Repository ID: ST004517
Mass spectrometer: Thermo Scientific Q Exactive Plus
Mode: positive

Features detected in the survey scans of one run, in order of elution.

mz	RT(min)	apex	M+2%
289.0897	4.63	5.7e5	-
209.1386	4.64	3.4e6	-
254.1964	4.64	2.5e6	-
326.0379	4.68	7.1e5	-
160.0971	4.69	7.2e5	-
261.1449	4.71	2.1e6	-
187.1443	4.73	5.3e5	-
295.1292	4.75	1.2e6	-
192.0691	4.75	8.4e5	-
453.1538	4.76	1.0e6	-
281.1135	4.76	7.9e5	-
224.0921	4.76	6.6e5	-
297.1360	4.82	1.7e6	-
231.1707	4.82	1.7e6	-
240.1444	4.86	1.0e6	-
268.1756	4.87	1.4e6	-
234.1338	4.87	1.0e6	-
190.0500	4.88	9.2e5	-
474.2600	4.89	3.4e6	4
201.1598	4.91	2.7e6	-
346.1610	4.91	6.0e5	-
144.0809	4.92	4.7e6	-
342.2126	4.96	4.8e6	2
316.6847	4.96	3.5e6	-
279.1442	4.96	1.4e6	-
307.6794	4.96	5.8e5	-
272.0954	4.98	5.2e5	-
223.1180	5.03	1.3e6	-
305.1574	5.03	6.3e5	-
263.1391	5.03	5.2e5	-
89.0598	5.04	5.4e5	-
118.0863	5.10	2.7e6	-
360.2230	5.11	1.4e6	3
297.1546	5.13	4.7e6	-
319.1514	5.13	6.7e5	-
319.1366	5.13	6.2e5	-
265.1549	5.14	7.4e5	-
295.1292	5.16	2.3e6	2
88.0759	5.17	2.0e6	-
254.1237	5.17	1.6e6	-
